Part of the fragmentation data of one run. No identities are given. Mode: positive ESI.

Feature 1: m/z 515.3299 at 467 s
strong (>30%): 157.0104 162.0450 178.0888 197.0398 291.0743 329.9752 332.8157 347.1324 403.2032 513.2572
medium (5-30%): 102.0642 105.0638 124.0914 147.1082 179.0239 299.1672 308.8104 312.0788 344.8170 480.2608 513.2894 513.4010

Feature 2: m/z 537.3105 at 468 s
strong (>30%): 109.0984 137.1275 163.1084 184.8938 197.9695 216.0958 226.9518 286.8857 308.9925 315.8135 326.8302 329.0891 337.0740 371.1657 386.1026 390.3732 435.3471 468.8065 497.2823 535.2888 535.3395 537.3148

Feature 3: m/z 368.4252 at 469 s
strong (>30%): 324.3163 368.4230
medium (5-30%): 91.0557 121.1010 130.1204 149.1211 173.1410 183.1739 184.8884 186.8938 191.1873 223.0083 223.0618 223.1242 241.1919 252.2013 254.7109 268.2625 274.8318 284.2119 365.9159
weak (<5%): 265.1973

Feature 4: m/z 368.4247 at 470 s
strong (>30%): 368.4243
medium (5-30%): 65.8866 106.0663 109.0757 110.1029 130.1275 149.1044 158.0995 196.1120 242.8737 281.1973 284.2964 306.7406 311.2924 313.2162 314.2068 315.1954 324.3221 343.7321 343.7727 366.2738 366.3241

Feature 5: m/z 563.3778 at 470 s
strong (>30%): 268.1783 561.3815 563.3745
medium (5-30%): 107.0481 135.0824 147.1171 151.0697 179.0653 193.0166 215.1230 236.1008 261.8506 267.2730 281.3008 282.2697 291.2005 363.1123 453.2820 502.9786 561.4199 561.5076 561.6857

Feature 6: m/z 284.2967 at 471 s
strong (>30%): 107.8858 118.9752 121.0816 134.0941 169.0955 171.1108 180.0976 184.1116 186.1276 187.0329 193.8720 196.1176 197.1045 197.1206 198.1271 200.1912 209.8775 214.0967 214.1462 215.8914 261.9021 269.1636

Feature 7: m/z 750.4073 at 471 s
strong (>30%): 709.3813 710.3837 711.3790
medium (5-30%): 653.3143 693.3494 694.3561 695.3497 712.3870
weak (<5%): 331.1394 333.0622 387.2102 447.1490 654.3157 696.3432

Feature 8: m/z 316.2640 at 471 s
strong (>30%): 300.2338 316.2639
medium (5-30%): 142.0686 150.0757 160.0727 173.1047 188.0906 197.0860 212.1442 213.1339 226.8924 230.1528 260.0612 260.1336 271.0183 285.2060 286.2211 300.1913 301.2363 302.2490 302.2550 314.2335

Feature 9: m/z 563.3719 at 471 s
strong (>30%): 561.3920 563.3721
medium (5-30%): 52.0211 111.1182 120.0850 142.9358 158.1872 199.0973 202.8670 254.1463 282.9624 286.8594 302.2158 310.3175 324.0984 369.1945 372.2372 376.0716 399.8929 561.2274 561.3640 561.6801

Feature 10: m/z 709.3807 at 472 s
strong (>30%): 122.0999 146.9059 167.9999 173.0235 195.1350 229.1073 482.3210 507.6811 527.4218 542.9011 543.3563 565.3228 575.3853 599.2602 600.0839 662.4684 706.9812 707.1636 707.4638 707.4850 707.5036 709.3912

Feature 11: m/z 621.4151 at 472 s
strong (>30%): 619.3906 619.4378 621.4198
medium (5-30%): 51.9436 137.1304 168.0412 226.9853 253.8799 264.1876 287.9459 351.1892 351.9543 391.2043 405.7289 416.7189 439.2062 447.2766 485.1115 540.0759 590.3917 601.3864 619.2952

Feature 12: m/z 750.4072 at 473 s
strong (>30%): 709.3813 710.3826 711.3784
medium (5-30%): 653.3215 693.3506 694.3525 695.3499 696.3516 712.3820
weak (<5%): 331.1477 387.2110 487.1823 521.2189 637.2876 655.3136 713.3796

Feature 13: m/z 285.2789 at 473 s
strong (>30%): 109.1047 119.0836 158.0994 169.8207 171.0654 171.1044 172.0769 184.1073 185.1166 199.1269 210.1253 273.1190
medium (5-30%): 103.0540 103.0800 113.0587 116.9668 146.8285 170.0932 174.0564 198.0985 216.8808 270.1045

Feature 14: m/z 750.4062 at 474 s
strong (>30%): 693.3472 709.3795 710.3843 711.3801
medium (5-30%): 387.2080 653.3202 694.3465 695.3469 712.3804
weak (<5%): 315.0606 441.2787 488.1823 654.3193 655.3133 696.3513 713.3757

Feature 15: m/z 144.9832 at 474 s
strong (>30%): 103.9572 105.9552 121.9659 131.9659 132.0714 133.9580
medium (5-30%): 116.0322

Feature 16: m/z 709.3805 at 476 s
strong (>30%): 122.1041 371.1665 430.1760 461.2614 707.1644 707.4788
medium (5-30%): 167.1134 171.0549 184.8926 185.9265 227.1229 234.8818 317.1343 359.8990 383.1869 503.3530 529.4982 531.4601 593.4172 653.2938 705.4568 705.8004

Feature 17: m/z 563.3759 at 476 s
strong (>30%): 563.3736
medium (5-30%): 104.9905 117.0873 157.0974 158.9589 182.8993 227.1169 230.8908 235.1137 235.1717 252.1225 282.2693 331.2095 355.1909 368.2079 445.2787 452.1194 487.3226 489.4382 561.2580 561.3467 561.3920

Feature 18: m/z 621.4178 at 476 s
strong (>30%): 621.4144
medium (5-30%): 131.0461 203.0566 289.9347 302.8208 314.2205 316.7162 341.3705 371.1558 407.3013 429.2683 463.3498 493.3119 540.0241 547.3519 588.2986 606.5507 618.4058 618.9264 619.3891 619.4099 619.4376

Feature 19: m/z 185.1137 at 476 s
strong (>30%): 97.9701 98.9619 100.9614 101.9658 102.9348 109.0527 115.0592 118.1472 126.9681 128.0493 130.9414 143.0617 155.0581 156.0648 158.0993 167.0748 168.0770 169.0776 170.0724 170.0973 171.0879
medium (5-30%): 154.0761

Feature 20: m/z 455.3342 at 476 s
strong (>30%): 455.3356
medium (5-30%): 109.1047 157.0176 169.0202 182.0954 183.1309 196.0867 198.1265 217.1065 247.1039 272.1921 277.2525 301.1329 308.1885 399.2238 413.2610 413.2981 427.3159 435.2311 436.1658 453.3281 453.3662

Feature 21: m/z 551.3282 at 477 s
strong (>30%): 551.3260
medium (5-30%): 122.9656 165.0129 177.0706 190.1624 206.0999 215.1404 261.1037 262.1339 284.2525 312.1742 319.8019 339.9270 369.2094 371.1585 373.0859 426.2183 464.5204 478.3574 499.5293 548.8480 549.3470

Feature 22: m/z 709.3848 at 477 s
strong (>30%): 706.5287 707.1729 707.4435
medium (5-30%): 73.9036 107.9622 133.9834 186.9566 187.1879 234.0442 312.2973 374.2940 384.9229 386.7564 388.2766 429.2799 481.5579 593.4999 605.3996 661.4595 705.5682 706.2768 706.4672

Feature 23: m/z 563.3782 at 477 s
strong (>30%): 561.3914 563.3781
medium (5-30%): 107.0851 129.9889 174.0643 193.1962 278.1050 281.2986 289.8738 325.0878 389.2695 398.0597 437.2849 467.8164 474.3524 480.2529 500.3769 521.4050 529.4252 560.3548 561.3586 561.7031

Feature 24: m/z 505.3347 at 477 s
strong (>30%): 505.3288
medium (5-30%): 121.1012 132.0872 144.0538 182.9883 184.8832 218.0608 252.8848 281.0575 301.2160 305.1633 313.2477 340.3234 381.1872 395.1939 410.4326 430.2794 435.1317 459.4084 484.5807 487.2613 503.3845

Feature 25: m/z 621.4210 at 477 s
strong (>30%): 619.4087 621.4169
medium (5-30%): 185.8804 186.0867 195.9725 218.9640 223.0650 251.1754 328.7115 351.1441 352.8095 370.2197 377.1759 450.2527 553.3427 569.3043 575.3752 582.4434 618.4135 618.8723 619.4743 619.8877

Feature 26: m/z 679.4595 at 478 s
strong (>30%): 677.4279 679.4554
medium (5-30%): 135.1193 154.9594 167.0697 197.0132 227.0331 233.1769 271.0114 331.1807 339.8609 368.1660 439.2015 475.2630 497.3520 511.8417 669.1801 675.4658 676.1901 676.4075 676.5369 677.4741

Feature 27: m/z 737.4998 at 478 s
strong (>30%): 538.8410 735.4795 737.5084
medium (5-30%): 122.0712 158.9710 255.1529 262.2466 273.8135 276.1899 322.2447 374.2901 385.2079 436.2284 442.2476 474.2959 580.1640 591.0587 611.4183 678.9515 693.4401 718.4788 723.4916

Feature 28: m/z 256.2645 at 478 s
strong (>30%): 50.9698 97.0484 114.9693 143.0784 156.0813 158.0930 169.0203 171.1063 173.9671 181.0763 183.0879 184.1075 186.0949 193.0883 196.1202 197.1110 208.0934 209.1197 209.8860 211.1190 228.1140 241.1396

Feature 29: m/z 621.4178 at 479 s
strong (>30%): 621.4153
medium (5-30%): 146.9685 150.1317 194.1269 236.8873 249.1576 250.1850 267.2631 311.3098 321.2059 341.3705 377.1644 393.2852 429.2975 473.9754 542.6780 554.3640 603.4327 619.3611 619.3770 619.4145 619.8978

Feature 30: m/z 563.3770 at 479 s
strong (>30%): 173.0808 560.3674 560.3989 561.3978 563.3777
medium (5-30%): 109.0985 122.9657 138.8815 155.0164 158.9615 171.0004 171.1006 194.1075 195.1042 394.3082 400.2110 474.7903 515.2064 532.3603 560.2984 560.4963 561.3484

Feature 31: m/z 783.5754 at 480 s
strong (>30%): 393.2987 394.2998 413.2666
medium (5-30%): 301.1407 414.2698
weak (<5%): 189.0156 395.3040 415.2641 583.3954 779.5228

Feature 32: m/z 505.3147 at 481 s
strong (>30%): 109.0695 149.0953 189.0289 281.0572 337.1201 393.1826
medium (5-30%): 105.0712 118.0219 121.0666 169.0644 184.8881 205.0256 245.0972 246.0916 272.1663 273.9884 282.0661 287.1257 289.2509 338.1189 450.2375 502.3813

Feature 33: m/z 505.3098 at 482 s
strong (>30%): 121.0663 281.0570 337.1151 338.1171 393.1822 449.2319 450.2550 480.4498 502.3919
medium (5-30%): 82.9002 109.0633 121.0269 147.0603 161.1271 162.9588 191.0970 198.1269 245.0898 282.0643 289.9522 394.1839 403.2392

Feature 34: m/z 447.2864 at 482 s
strong (>30%): 81.9605 132.9925 153.0553 172.0746 174.1275 191.1850 200.9496 214.1434 221.1136 235.0440 248.1097 259.2132 292.9491 296.1531 360.1565 375.0881 375.2423 430.2511 437.1940 444.3266 445.2669 445.3094

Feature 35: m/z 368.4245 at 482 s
strong (>30%): 368.4236
medium (5-30%): 95.9945 105.0743 148.1145 157.1002 193.1605 200.1294 212.1066 212.1443 214.7642 216.1139 220.1115 224.1367 228.1413 279.9706 306.2355 317.7839 324.3243 326.1729 357.7243 366.2329 366.3205

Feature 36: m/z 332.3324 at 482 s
strong (>30%): 85.9762 171.1073 174.1774 190.9044 191.8543 195.0933 204.1760 209.1113 232.1679 240.2735 258.1696 261.2102 266.0414 286.8493 312.1676 314.2378 315.1426 315.1744 315.2545 330.2784
medium (5-30%): 275.1394 302.1948

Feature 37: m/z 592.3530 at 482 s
strong (>30%): 112.0475 129.9891 132.9879 136.1133 156.0790 184.8980 199.1283 282.8118 283.2705 286.8527 312.3246 385.1811 421.2248 461.3051 499.2898 501.9528 555.3726 589.1545 589.3979 589.4319 589.8987 590.7014

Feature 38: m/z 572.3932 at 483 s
strong (>30%): 114.0928 115.0888 119.0555 148.1144 150.1292 159.1548 202.1189 217.1800 220.1419 248.1288 309.1294 400.2457 419.4085 505.3380 512.3719 513.3785 546.3890 569.4832 570.3497 570.3829 570.6967 572.3874

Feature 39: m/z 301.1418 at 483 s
strong (>30%): 91.0544 98.9596 105.0715 117.0711 147.1206 171.1774 188.9868 191.0335 191.1364 192.1477 199.0579 199.1421 206.0228 212.2389 213.1512 238.0221 246.0145 263.0919 264.0305 265.0810 268.0348 273.1454

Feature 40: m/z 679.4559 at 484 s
strong (>30%): 184.8941 221.0754 677.4559 679.4607
medium (5-30%): 117.0207 167.9946 175.1505 210.1168 218.1844 220.1325 222.1278 224.1246 225.1448 225.1896 239.0949 348.1409 360.2014 446.9812 481.2811 542.2377 614.3848 654.4038

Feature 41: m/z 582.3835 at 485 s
strong (>30%): 122.0973 124.0868
medium (5-30%): 107.0707 123.0962 125.0935 347.1803 348.1768 481.2782 582.3917
weak (<5%): 77.9037 93.1225 95.0861 106.0635 108.0735 122.0554 152.8756 235.0517 291.1191

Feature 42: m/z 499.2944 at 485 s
strong (>30%): 87.0593 235.0518 291.1234 347.1758 482.2884
medium (5-30%): 118.0977 147.1136 147.8967 148.1194 185.2382 214.9831 215.0911 236.0612 236.2536 327.1051 348.1722 361.2566 391.1966 403.2486 404.2434 478.2765 499.2955

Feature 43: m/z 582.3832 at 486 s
strong (>30%): 122.0967 124.0866
medium (5-30%): 92.0500 101.9499 107.0759 122.1286 123.1159 139.0412 173.0929 198.0625 219.1727 235.0348 249.1202 292.1457 305.1864 306.1924 426.2518 481.2907 482.2870 503.1441 512.3558 540.4461

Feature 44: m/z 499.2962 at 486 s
strong (>30%): 107.0894 166.1272 182.8943 193.0444 202.1363 203.0939 227.9820 237.0928 244.0851 255.1755 262.0376 265.1656 265.9505 300.1810 315.0260 347.2001 373.1922 449.8565 460.2584 481.2768 482.3582 497.3660

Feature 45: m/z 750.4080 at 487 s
strong (>30%): 709.3803 710.3842 711.3788
medium (5-30%): 653.3212 693.3474 694.3503 695.3463 712.3828
weak (<5%): 487.1810 631.4227 654.3187 696.3569 713.3873

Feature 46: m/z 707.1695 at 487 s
strong (>30%): 707.1677
medium (5-30%): 127.1498 130.1636 225.0243 227.0449 241.0931 278.1015 281.9349 299.0688 303.0701 317.0917 322.2516 331.1479 355.0812 364.0529 371.0969 380.3596 694.3204 703.8347 704.5093 705.3586 705.4893

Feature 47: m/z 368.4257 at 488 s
strong (>30%): 368.4249
medium (5-30%): 105.0639 107.8898 130.8229 136.0624 137.1325 175.1240 176.0814 185.1023 187.1061 205.1738 215.1636 222.1205 236.9453 248.1468 261.1678 267.1034 273.7837 280.9466 323.1633 336.2014 366.3014

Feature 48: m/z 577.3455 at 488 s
strong (>30%): 97.9661 111.1159 122.0997 177.1765 179.1024 233.0825 257.0191 296.2895 317.1910 355.3522 394.1656 409.1953 447.2673 478.2439 482.5583 530.3594 547.3286 552.6871 574.4680 575.2785 575.3795 577.3422

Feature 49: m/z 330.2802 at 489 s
strong (>30%): 314.2473 330.2793
medium (5-30%): 119.0900 168.1802 230.1560 240.2691 245.1875 287.2216 301.2340 315.2501 316.2527
weak (<5%): 91.0595 101.0313 113.1052 171.0132 173.2038 231.1508 232.1747 244.1636 298.2161 301.9000 328.1556

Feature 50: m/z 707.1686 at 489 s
strong (>30%): 707.1744
medium (5-30%): 143.1163 151.0498 207.0350 208.0300 225.0626 243.1090 279.1878 285.0010 285.0278 287.0070 324.9833 333.2299 358.2016 361.0215 413.2675 664.4406 671.7199 704.1089 704.4628 705.4645 705.5035

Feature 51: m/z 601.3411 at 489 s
strong (>30%): 601.3399
medium (5-30%): 338.2516 539.9868 599.3337
weak (<5%): 200.1486 219.1633 231.0964 315.1206 340.0440 361.3274 365.2423 435.4094 468.3369 471.1537 497.2900 523.0144 524.3489 526.3835 538.1984 561.7684 598.4078 598.8935

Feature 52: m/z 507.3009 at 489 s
strong (>30%): 505.3267 507.3031
medium (5-30%): 109.1108 131.0620 140.0189 151.0914 157.0150 175.0080 203.0055 220.0902 222.1264 232.9791 249.2452 290.8570 299.1294 301.2053 322.1907 341.2636 371.1466 371.1815 401.1387 446.4257

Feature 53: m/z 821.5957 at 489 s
strong (>30%): 821.5994
medium (5-30%): 110.0025 117.0870 145.0826 148.1190 227.2065 233.1857 244.1715 267.0090 292.8870 301.2122 366.2815 376.3101 416.7626 421.9797 527.2150 559.8925 621.0718 707.4613 799.5474 815.0477 817.5952

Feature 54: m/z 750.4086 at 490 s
strong (>30%): 709.3801 710.3847 711.3825
medium (5-30%): 693.3516 694.3513 695.3508 712.3820
weak (<5%): 387.2090 521.2244 653.3146 696.3505

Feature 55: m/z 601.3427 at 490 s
strong (>30%): 601.3418
weak (<5%): 103.8901 184.8940 198.8416 206.0484 211.1074 235.0558 267.1681 294.7364 302.1587 302.8312 312.9236 329.0919 395.1898 396.1598 495.5071 534.1801 543.0812 598.8995 599.3091 599.3895 599.5259

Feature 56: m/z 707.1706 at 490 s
strong (>30%): 707.1683
medium (5-30%): 88.8810 130.0002 130.1591 218.9109 224.0648 283.0457 284.7930 299.0698 300.0657 343.9274 356.0697 357.0647 358.0651 373.0961 405.4799 431.0807 434.0505 603.4323 703.5077 704.5013 705.4922

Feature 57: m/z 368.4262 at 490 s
strong (>30%): 368.4241
medium (5-30%): 97.0954 100.1132 106.0660 136.0370 144.1422 162.1238 203.1562 209.1081 227.1290 246.1194 251.1911 260.0370 266.9897 292.1316 294.3162 295.2252 324.3222 325.1595 325.2097 338.8489 366.3222

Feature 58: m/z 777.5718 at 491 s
strong (>30%): 777.5706
medium (5-30%): 111.0383 149.0439 177.1156 181.0817 208.1221 239.0948 269.1241 299.0631 327.1256 355.0785 362.2288 369.1481 381.3037 404.7828 439.4684 441.3940 517.3498 671.4626 709.4539 719.5353 771.4887

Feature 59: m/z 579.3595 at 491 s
strong (>30%): 122.0983 183.0316 191.1737 239.1102 244.1406 271.0343 289.2168 315.1199 317.3401 337.0973 347.1795 359.8689 371.2428 393.1603 394.1632 395.1740 449.2223 450.2226 463.2943 505.2722 506.2836 577.3721

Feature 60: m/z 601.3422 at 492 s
strong (>30%): 98.9850 599.3246 601.3447
medium (5-30%): 69.0001 120.9435 136.0788 155.0139 191.0416 261.1841 265.0614 265.1716 280.9167 284.2256 288.1515 345.1576 375.1878 376.3066 409.2157 464.2930 517.2910 583.6111 598.3998

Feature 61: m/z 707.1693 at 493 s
strong (>30%): 707.1682
medium (5-30%): 299.0631 301.0611 356.0682 705.4813
weak (<5%): 147.0721 149.0451 208.0244 208.0961 223.0606 224.0592 227.0359 266.9992 283.0407 287.0043 342.0269 355.0733 357.0655 360.0268 361.0223 472.7798 705.4140

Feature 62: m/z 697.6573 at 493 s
strong (>30%): 223.0713 281.0488 360.3234 361.3273
medium (5-30%): 109.1088 122.0997 196.9572 209.0073 223.0639 225.0469 267.2758 285.0023 299.0602 341.0162 355.0684 360.1066 415.0459 429.0824 444.9637 465.0607 676.8627 695.3969

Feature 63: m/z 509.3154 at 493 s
strong (>30%): 509.3102
medium (5-30%): 109.0839 117.1046 123.0870 146.0889 146.9032 177.0123 218.1047 232.2082 235.1198 274.7890 281.0367 318.7762 345.1464 389.1671 401.2824 439.0553 465.3269 493.3455 506.3123 507.2737 507.8013

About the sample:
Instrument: maXis
Preparation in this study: Stock compounds (10 mM DMSO) pooled per row into methanol, diluted to 10 µM; Kinetex C18 column, 7 min water-acetonitrile gradient with 0.1% formic acid; Bruker maXis qTOF, positive ESI, data-dependent MS/MS.
Run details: extract: methanol; dose: 10 µM; run type: standard
Study: NIH Pharmacologically Active Library
